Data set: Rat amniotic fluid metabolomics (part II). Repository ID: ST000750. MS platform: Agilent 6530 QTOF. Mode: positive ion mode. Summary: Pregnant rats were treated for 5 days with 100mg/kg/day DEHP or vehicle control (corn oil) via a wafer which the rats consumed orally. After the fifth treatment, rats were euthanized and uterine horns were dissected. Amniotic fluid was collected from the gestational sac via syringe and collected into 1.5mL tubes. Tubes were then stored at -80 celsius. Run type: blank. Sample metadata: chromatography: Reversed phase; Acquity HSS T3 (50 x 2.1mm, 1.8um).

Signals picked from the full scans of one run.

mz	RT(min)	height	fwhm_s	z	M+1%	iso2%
442.908	26.32	5.7e3	8	2	47	-
455.389	26.32	4.7e3	8	1	24	-
825.881	26.32	4.7e3	7	1	46	-
846.876	26.33	1.4e4	5	1	61	-
806.860	26.33	6.6e3	5	2	90	-
877.891	26.33	4.3e3	7	1	61	-
422.388	26.34	4.3e3	7	2	60	-
642.744	26.37	1.2e4	3	1	44	-
667.704	26.37	1.2e4	6	1	49	14
127.958	26.37	7.8e3	5	-	-	-
127.982	26.37	5.7e3	16	-	-	-
872.883	26.37	5.0e3	6	1	47	-
844.862	26.37	4.9e3	5	1	76	-
837.909	26.39	1.3e4	2	-	-	-
788.670	26.41	1.9e4	5	1	31	-
822.647	26.41	4.6e3	10	2	75	-
812.634	26.41	3.7e3	8	-	-	-
887.609	26.42	4.1e3	6	-	-	-
853.640	26.43	4.4e3	7	2	76	-
887.617	26.43	3.7e3	9	-	-	-
841.639	26.44	4.1e3	7	2	97	-
468.797	26.44	3.7e3	8	-	-	-
819.648	26.45	1.2e4	6	2	104	-
435.306	26.46	1.9e4	8	2	56	-
897.636	26.46	1.3e4	8	1	58	22
866.648	26.46	7.0e3	7	2	107	-
909.613	26.46	4.9e3	6	1	62	-
833.991	26.46	3.8e3	4	-	-	-
851.644	26.46	3.7e3	9	-	-	-
436.305	26.47	1.0e4	7	2	48	-
908.606	26.48	6.4e3	8	-	-	-
468.296	26.48	6.4e3	8	1	22	-
894.632	26.49	4.0e3	6	-	-	-
903.654	26.50	4.9e3	8	1	65	-
870.635	26.52	9.3e3	5	1	69	56
808.587	26.52	3.7e3	7	-	-	-
821.647	26.52	3.6e3	10	-	-	-
919.735	26.53	1.5e4	12	1	65	24
723.578	26.53	6.5e3	7	2	93	-
668.592	26.54	2.2e4	5	1	50	13
612.558	26.56	1.8e4	6	1	44	-
679.484	26.56	9.4e3	6	1	49	-
313.274	26.56	4.9e3	6	1	23	-
651.452	26.56	4.1e3	7	1	47	61
317.243	26.57	2.3e4	6	2	40	-
626.573	26.57	8.8e3	7	-	-	-
633.488	26.57	6.1e3	8	1	48	24
614.523	26.57	4.9e3	3	-	-	-
339.290	26.57	4.5e3	6	1	27	-
675.473	26.57	3.8e3	6	-	-	-
615.003	26.57	3.7e3	5	2	69	-
640.589	26.59	1.6e4	7	1	48	16
627.576	26.59	4.2e3	6	-	-	-
703.567	26.60	4.4e3	10	1	61	25
127.957	26.61	8.7e3	13	-	-	-
147.955	26.61	3.6e3	47	-	-	-
98.962	26.62	5.1e3	140	-	-	-
906.755	26.62	4.5e3	14	-	-	-
741.600	26.63	9.4e3	10	1	55	-
185.990	26.63	4.2e3	97	-	-	-
967.737	26.63	3.9e3	77	1	65	47
667.529	26.64	1.3e4	10	-	-	-
905.753	26.64	7.6e3	8	-	-	-
144.978	26.64	3.9e3	28	-	-	-
127.964	26.65	8.1e3	7	-	-	-
668.552	26.65	6.2e3	4	-	-	-
918.726	26.65	4.3e3	8	-	-	-
725.550	26.65	4.2e3	31	1	49	-
941.722	26.65	4.2e3	13	-	-	-
185.113	26.66	3.8e3	4	-	-	-
824.656	26.67	1.2e4	11	1	58	-
431.804	26.67	6.1e3	8	2	54	-
721.578	26.67	5.2e3	7	1	56	-
816.661	26.67	4.9e3	11	-	-	-
101.965	26.68	8.5e3	140	-	-	-
896.643	26.68	5.1e3	7	-	-	-
838.646	26.69	1.3e4	9	1	38	16
436.304	26.72	6.2e3	8	2	46	-
839.647	26.72	4.4e3	5	-	-	-
435.306	26.73	1.2e4	7	2	48	-
832.650	26.73	8.9e3	6	2	102	-
897.639	26.73	8.2e3	9	1	63	30
903.655	26.73	5.8e3	5	1	61	-
908.608	26.73	4.9e3	6	-	-	-
895.646	26.73	3.7e3	5	-	-	-
823.660	26.74	1.0e4	7	-	-	-
420.317	26.74	3.9e3	8	2	49	-
822.634	26.77	5.0e3	7	-	-	-
99.970	26.78	2.3e4	140	-	-	-
186.982	26.78	2.2e4	140	-	-	-
552.432	26.79	3.6e3	18	1	45	-
182.972	26.79	3.6e3	29	-	-	-
872.651	26.80	1.8e4	8	1	59	-
905.749	26.80	4.6e3	50	1	69	-
917.720	26.82	9.5e3	46	1	61	-
909.724	26.82	3.9e3	21	-	-	-
185.109	26.82	3.8e3	13	-	-	-
444.811	26.83	6.1e3	9	2	64	-
735.577	26.83	1.3e4	13	1	65	22
743.577	26.83	3.6e3	18	1	54	-
